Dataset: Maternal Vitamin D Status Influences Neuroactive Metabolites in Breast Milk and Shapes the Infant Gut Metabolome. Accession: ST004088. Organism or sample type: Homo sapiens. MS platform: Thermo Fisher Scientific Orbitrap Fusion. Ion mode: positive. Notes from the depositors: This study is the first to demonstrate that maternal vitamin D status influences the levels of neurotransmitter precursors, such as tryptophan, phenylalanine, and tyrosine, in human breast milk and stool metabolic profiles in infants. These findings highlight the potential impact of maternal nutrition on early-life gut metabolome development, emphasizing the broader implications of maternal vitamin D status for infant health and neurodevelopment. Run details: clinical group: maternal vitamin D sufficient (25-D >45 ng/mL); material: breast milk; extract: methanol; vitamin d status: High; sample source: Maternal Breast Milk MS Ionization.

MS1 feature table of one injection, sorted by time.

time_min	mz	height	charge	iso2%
33.73	160.0968	1.6e4	-	-
33.73	132.1019	1.5e4	-	-
33.78	202.0777	2.2e4	-	-
33.81	144.9821	6.5e4	-	-
33.81	427.3613	4.9e4	-	-
33.81	147.9311	4.6e4	-	-
33.81	603.4923	4.1e4	-	-
33.81	604.4859	2.3e4	-	-
33.81	547.4391	2.1e4	-	-
33.81	403.3424	2.1e4	-	-
33.81	419.3157	1.8e4	-	-
33.81	434.3011	1.5e4	-	-
33.83	111.0203	6.2e4	-	-
33.84	144.9821	7.1e4	-	-
33.86	129.0546	3.6e4	-	-
33.86	485.3839	2.7e4	-	-
33.86	615.4649	2.2e4	-	-
33.87	146.9803	3.4e4	-	-
33.87	147.0651	2.2e4	-	-
33.87	223.9884	1.3e4	-	-
33.88	112.0180	3.7e4	-	-
33.88	325.1129	1.9e4	-	-
33.88	100.5100	1.9e4	-	-
33.91	111.0203	6.3e4	-	-
33.91	371.3008	2.1e4	-	-
33.94	488.3944	1.5e4	-	-
33.94	453.2097	1.3e4	-	-
33.94	533.3871	1.3e4	1	-
33.94	523.6006	1.2e4	-	-
33.95	147.0652	2.5e4	-	-
33.96	139.9879	6.6e4	-	-
33.96	343.1235	1.9e4	-	-
33.98	371.3299	1.2e4	-	-
34.01	371.2991	1.6e4	-	-
34.03	139.9879	5.8e4	-	-
34.05	124.0869	6.1e4	-	-
34.05	526.4828	6.0e4	-	-
34.05	603.4825	3.8e4	1	14
34.05	550.6284	3.4e4	-	-
34.05	146.9803	3.1e4	-	-
34.05	523.8728	2.5e4	2	-
34.05	453.3938	1.9e4	-	-
34.05	615.4648	1.8e4	-	-
34.05	365.1056	1.8e4	-	-
34.05	371.3008	1.8e4	-	-
34.05	522.5972	1.6e4	-	-
34.05	641.4783	1.6e4	-	-
34.05	115.9641	1.6e4	-	-
34.05	459.3857	1.3e4	-	-
34.08	146.9803	3.0e4	-	-
34.08	223.9884	1.6e4	-	-
34.09	129.0546	2.5e4	-	-
34.12	309.1864	1.3e4	-	-
34.14	307.6914	3.5e4	-	-
34.14	343.1236	2.6e4	-	-
34.14	132.1019	1.4e4	-	-
34.14	165.9417	1.2e4	-	-
34.16	100.5100	2.8e4	-	-
34.16	144.9821	6.7e4	-	-
34.16	328.2047	1.3e4	-	-
34.17	308.6892	1.5e4	-	-
34.21	144.9821	7.3e4	-	-
34.23	111.0203	7.2e4	-	-
34.24	139.9879	6.7e4	-	-
34.26	147.9311	5.6e4	-	-
34.26	207.0175	2.6e4	-	-
34.26	371.2971	1.2e4	-	-
34.29	477.3960	7.6e4	1	-
34.29	458.3919	5.7e4	1	8
34.29	477.4051	4.8e4	1	-
34.29	129.0546	2.9e4	-	-
34.29	485.3838	2.5e4	1	-
34.29	547.4389	2.2e4	1	-
34.29	428.3549	1.3e4	-	-
34.30	139.9879	7.3e4	-	-
34.30	526.4828	7.3e4	-	-
34.30	603.4823	3.9e4	1	-
34.30	603.4918	3.4e4	-	-
34.30	550.6283	2.0e4	-	-
34.30	470.4203	1.9e4	-	-
34.30	395.3039	1.7e4	-	-
34.30	543.4077	1.7e4	-	-
34.30	434.3015	1.3e4	-	-
34.30	475.3757	1.3e4	-	-
34.32	124.0869	6.5e4	-	-
34.33	162.0761	1.6e4	-	-
34.33	136.0216	8.2e4	-	-
34.33	147.0652	2.7e4	-	-
34.33	527.4862	2.6e4	1	-
34.33	429.3686	2.4e4	-	-
34.33	184.9856	2.3e4	-	-
34.33	617.4806	2.1e4	-	-
34.33	615.4648	1.8e4	1	-
34.33	602.4467	1.8e4	1	-
34.33	617.4172	1.5e4	1	-
34.33	409.1835	1.5e4	1	-
34.34	124.0870	6.3e4	-	-
34.35	371.3008	1.3e4	-	-
34.38	124.0870	5.3e4	-	-
34.43	602.4467	1.9e4	-	-
34.43	543.4079	1.7e4	-	-
34.43	365.1573	1.6e4	-	-
34.43	597.4913	1.5e4	-	-
34.44	114.0914	1.9e4	-	-
34.44	136.0216	8.9e4	-	-
34.44	444.4047	1.7e4	1	-
34.45	641.4779	2.0e4	-	-
34.48	111.0203	9.6e4	-	-
34.49	144.9821	8.8e4	-	-
34.49	146.9803	4.4e4	-	-
34.49	371.3007	1.8e4	-	-
34.50	111.0205	6.0e4	-	-
34.50	500.4124	1.5e4	-	-
34.53	139.9879	7.6e4	-	-
34.56	132.1019	1.7e4	-	-
34.56	160.0968	1.7e4	-	-
34.57	129.0546	2.8e4	-	-
34.59	203.0856	1.9e4	-	-
34.59	144.9821	7.6e4	-	-
34.59	147.0651	2.3e4	-	-
34.62	112.0180	5.7e4	-	-
34.62	100.5100	3.5e4	-	-
34.62	115.9641	2.1e4	-	-
34.63	141.9833	7.0e4	-	-
34.66	124.0869	8.0e4	-	-
34.66	165.9910	6.3e4	-	-
34.66	477.4050	5.9e4	-	-
34.66	339.3450	3.8e4	-	-
34.66	485.3836	2.8e4	-	-
34.66	596.4877	2.8e4	-	-
34.66	527.4860	2.4e4	-	-
34.66	371.3006	2.3e4	-	-
34.66	453.3936	2.2e4	1	-
34.66	547.4387	2.0e4	-	-
34.66	615.4646	2.0e4	-	-
34.66	617.4804	1.7e4	-	-
34.66	543.4078	1.4e4	-	-
34.67	115.9641	5.0e4	-	-
34.69	579.4613	3.2e4	1	-
34.69	603.4919	3.0e4	-	-
34.69	290.7159	2.7e4	-	-
34.69	604.4860	2.5e4	-	-
34.69	371.2985	2.1e4	-	-
34.69	500.4121	2.0e4	1	-
34.69	500.4214	1.7e4	-	-
34.69	291.2135	1.4e4	-	-
34.69	503.4305	1.2e4	-	-
34.70	486.3849	1.6e4	2	-
34.72	115.9641	8.5e4	-	-
34.72	112.9668	5.7e4	-	-
34.75	123.0404	2.2e4	-	-
34.75	257.1754	1.2e4	-	-
34.78	290.2147	6.0e4	-	-
34.78	449.8183	2.2e4	1	-
34.79	442.3307	7.0e4	1	-
34.79	559.3512	4.7e4	1	-
34.79	502.3613	4.2e4	-	-
34.79	253.6492	4.0e4	-	-
34.79	451.8182	2.5e4	-	-
34.79	142.9911	1.8e4	-	-
34.79	455.2675	1.6e4	-	-
34.79	390.2887	1.2e4	-	-
34.80	278.6886	4.8e4	-	-
34.80	349.7386	3.9e4	-	-
34.80	300.2014	1.7e4	-	-
34.81	181.9883	8.1e4	1	-
34.81	100.0140	3.4e4	-	-
34.81	112.5181	1.9e4	-	-
34.81	279.6867	1.8e4	-	-
34.81	353.1393	1.6e4	-	-
34.81	116.0019	1.5e4	-	-
34.81	574.3265	1.4e4	1	-
34.82	140.9957	4.3e4	-	-
34.82	451.3170	3.6e4	-	-
34.82	143.9968	3.5e4	-	-
34.82	318.7167	2.2e4	2	-
34.82	575.4069	1.9e4	-	-
34.82	205.6417	1.5e4	-	-
34.83	140.9617	5.9e4	-	-
34.83	109.5217	5.5e4	-	-
34.83	285.1779	5.2e4	-	-
34.83	299.2019	3.6e4	2	-
34.83	379.7392	3.3e4	-	-
34.83	161.9696	2.5e4	-	-
34.83	114.0166	1.9e4	-	-
34.83	330.2007	1.3e4	-	-
34.83	254.1509	1.3e4	-	-
34.83	168.9804	1.3e4	-	-
34.83	399.2751	1.2e4	-	-
34.84	113.0168	7.0e4	-	-
34.84	143.9809	6.4e4	-	-
34.84	501.8602	6.1e4	1	-
34.84	116.9719	5.9e4	-	-
34.84	140.9912	5.2e4	-	-
34.84	442.8321	4.3e4	-	-
34.84	112.5197	4.3e4	-	-
34.84	338.1638	2.8e4	-	-
34.84	211.0105	2.3e4	-	-
34.84	118.9674	2.3e4	-	-
34.84	142.9867	2.2e4	-	-
34.84	188.9785	2.0e4	-	-
34.84	504.3577	2.0e4	-	-
34.84	124.9644	1.9e4	-	-
34.84	145.9805	1.8e4	-	-
34.84	102.5356	1.8e4	-	-
34.84	403.3418	1.8e4	-	-
34.84	279.1902	1.7e4	-	-
34.84	158.9723	1.7e4	-	-
34.84	169.9840	1.6e4	-	-
34.84	566.9215	1.4e4	2	-
34.84	576.4063	1.4e4	-	-
34.84	130.9774	1.2e4	-	-
34.84	485.9869	1.2e4	-	-
34.84	199.0852	1.2e4	-	-
34.84	471.8302	6.0e4	2	-
34.84	225.6482	4.2e4	-	-
34.84	257.1769	2.8e4	2	-
34.84	161.0647	1.4e4	-	-
34.85	503.3587	3.2e4	-	-
34.86	499.4179	1.1e5	-	-
34.86	167.9864	9.5e4	-	-
34.86	356.1365	8.1e4	1	-
34.86	409.2711	7.7e4	-	-
34.86	256.1455	6.7e4	2	-
34.86	379.2381	6.5e4	-	-
34.86	502.9941	3.9e4	-	-
34.86	380.2360	3.4e4	2	-
34.86	133.9747	3.2e4	-	-
34.86	143.9590	3.2e4	-	-
34.86	244.0114	2.6e4	-	-
34.86	226.1550	2.6e4	-	-
34.86	371.3658	2.4e4	-	-
34.86	111.5189	2.3e4	-	-
34.86	138.9801	2.2e4	-	-
34.86	286.6765	2.2e4	-	-
34.86	388.2538	2.1e4	-	-
34.86	618.3503	2.0e4	-	-
34.86	540.9853	1.8e4	-	-
34.86	350.2401	1.8e4	-	-
34.86	101.0117	1.8e4	-	-
34.86	566.4204	1.7e4	-	-
34.86	100.9568	1.5e4	-	-
34.86	370.2522	1.4e4	-	-
34.86	580.4641	1.4e4	-	-
34.86	359.2212	1.3e4	-	-
34.86	131.5335	1.3e4	-	-
34.86	576.9065	1.2e4	-	-
34.87	310.6876	1.6e4	-	-
34.87	285.6794	1.4e4	-	-
34.87	371.4000	1.3e4	-	-
34.88	309.6875	3.9e4	-	-
34.88	329.6995	3.3e4	1	-
34.89	329.2022	8.2e4	-	-
34.89	371.3261	7.4e4	-	-
34.89	308.1926	5.1e4	-	-
34.89	472.8280	3.3e4	2	-
34.89	503.8594	3.0e4	1	-
34.89	410.2747	2.1e4	-	-
34.89	452.3148	1.9e4	2	-
34.89	157.9885	1.8e4	-	-
34.89	527.0133	1.6e4	-	-
34.89	371.2775	1.4e4	-	-
34.90	484.9834	7.1e4	-	-
34.90	255.6495	4.4e4	-	-
34.90	101.5088	3.7e4	-	-
34.90	309.1906	2.9e4	-	-
34.90	142.9836	1.9e4	-	-
34.90	371.2895	1.8e4	-	-
34.90	575.9082	1.6e4	-	-
34.90	176.9539	1.3e4	-	-
34.90	434.3005	1.2e4	-	-
34.91	278.6933	1.9e4	-	-
34.93	157.9940	1.6e4	-	-
34.93	166.9907	1.4e4	-	-
34.94	200.9722	9.6e4	-	-
34.94	284.9107	5.2e4	1	46
34.94	499.9590	4.4e4	-	-
34.94	358.1320	3.1e4	-	-
34.94	154.9669	3.1e4	-	-
34.94	224.9884	2.7e4	-	-
34.94	184.4855	2.6e4	-	-
34.94	189.9798	2.3e4	-	-
34.94	326.6912	1.9e4	2	-
34.94	170.4880	1.7e4	-	-
34.94	166.9830	1.6e4	-	-
34.94	354.9319	1.6e4	-	-
34.94	103.9556	1.5e4	-	-
34.94	311.1850	1.5e4	-	-
34.94	315.1832	1.5e4	-	-
34.94	331.9160	1.4e4	-	-
34.94	119.9571	1.3e4	-	-
34.94	298.1844	1.3e4	-	-
34.94	171.9594	1.3e4	-	-
34.94	380.6545	1.2e4	-	-
34.95	178.9907	5.3e4	-	-
34.95	175.4802	2.6e4	-	-
34.95	546.9810	1.8e4	-	-
34.95	547.9757	1.6e4	-	-
34.95	207.1240	1.5e4	-	-
34.95	520.9669	1.5e4	-	-
34.95	181.9778	1.4e4	-	-
34.96	172.9907	1.5e4	-	-
34.96	181.9960	1.3e4	-	-
34.96	221.9939	1.3e4	-	-
34.97	124.0870	1.0e5	-	-
34.97	119.0137	4.8e4	-	-
34.97	371.2928	2.4e4	-	-
34.97	150.9958	2.2e4	-	-
34.97	193.0064	1.6e4	-	-
34.98	126.9720	7.3e4	-	-
34.98	121.9662	5.2e4	-	-
34.98	125.9642	3.1e4	-	-
34.98	130.5217	2.1e4	-	-
34.98	224.9917	1.4e4	-	-
34.98	216.0866	1.3e4	-	-
34.98	173.5453	1.3e4	-	-
34.98	196.9936	1.2e4	-	-
34.99	217.1046	4.4e4	-	-
34.99	112.5196	3.5e4	-	-
34.99	182.9618	2.9e4	-	-
34.99	162.0761	2.9e4	-	-
34.99	123.9644	2.7e4	-	-
34.99	257.1769	1.5e4	-	-
34.99	428.3544	1.4e4	-	-
34.99	369.3126	1.3e4	-	-
34.99	148.9533	1.3e4	-	-
34.99	135.9701	1.2e4	-	-
34.99	108.0229	1.2e4	-	-
34.99	142.9668	2.2e4	-	-
34.99	123.0792	1.3e4	-	-
34.99	324.2018	1.2e4	-	-
35.01	371.3005	1.0e5	1	-
35.01	140.9512	3.8e4	-	-
35.01	110.0085	3.6e4	-	-
35.01	149.9880	1.9e4	-	-
35.01	502.9561	9.0e4	-	-
35.01	167.9986	5.8e4	-	-
35.01	434.3006	1.7e4	-	-
35.02	371.3401	3.0e4	-	-
35.03	371.2865	1.5e4	-	-
35.06	372.2995	1.6e4	-	-
35.07	371.2637	3.0e4	-	-
35.07	371.2271	2.7e4	-	-
35.07	112.5195	2.4e4	-	-
35.08	389.3453	3.5e4	-	-
35.08	166.9543	1.5e4	-	-
35.09	371.2945	5.2e4	-	-
35.10	371.3690	2.7e4	-	-
35.10	165.9829	1.0e5	-	-
35.10	149.9308	6.9e4	-	-
35.10	110.5217	1.4e4	-	-
35.11	450.3168	2.0e4	2	-
35.12	504.9515	3.4e4	-	-
35.12	517.0001	2.3e4	-	-
35.12	371.3518	1.7e4	-	-
35.12	471.2456	1.6e4	-	-
35.13	112.5197	2.8e4	-	-
35.14	305.1919	3.0e4	-	-
35.14	110.5217	2.5e4	-	-
35.14	371.2871	2.0e4	-	-
35.14	378.2377	1.4e4	-	-
35.15	371.3635	3.3e4	-	-
35.15	371.4037	2.1e4	-	-
35.15	371.2587	1.9e4	-	-
35.15	173.0301	2.0e4	-	-
35.15	434.3005	1.5e4	-	-
35.17	371.2277	2.7e4	-	-
35.18	543.2849	1.0e5	1	-
35.18	610.3629	3.8e4	1	-
35.18	542.9854	2.0e4	-	-
35.18	132.0036	1.8e4	-	-
35.18	616.3450	1.5e4	-	-
35.18	209.0937	1.2e4	-	-
35.19	100.0140	2.5e4	-	-
35.19	285.6764	2.5e4	-	-
35.19	372.3333	2.1e4	-	-
35.19	272.1401	1.2e4	-	-
35.20	369.3188	2.2e4	-	-
35.20	205.0171	1.9e4	-	-
35.21	371.2514	1.3e4	-	-
35.21	432.2796	1.2e4	-	-
35.22	110.5218	2.9e4	-	-
35.22	283.1750	2.1e4	-	-
35.22	371.3568	2.0e4	-	-
35.23	188.9576	8.2e4	-	-
35.23	615.3419	3.8e4	-	-
35.24	190.9573	8.1e4	-	-
35.25	150.0142	2.8e4	-	-
35.25	371.3999	2.5e4	-	-
35.26	371.3471	2.4e4	-	-
35.26	145.0352	1.8e4	-	-
35.27	501.9589	2.8e4	-	-
35.27	434.3001	1.3e4	-	-
35.27	163.9905	1.2e4	-	-
35.28	498.9606	1.7e4	-	-
35.29	371.2917	4.3e4	-	-
35.29	371.3395	3.1e4	-	-
35.30	372.3034	2.8e4	-	-
35.30	138.9896	1.3e4	-	-
35.31	147.9311	7.2e4	-	-
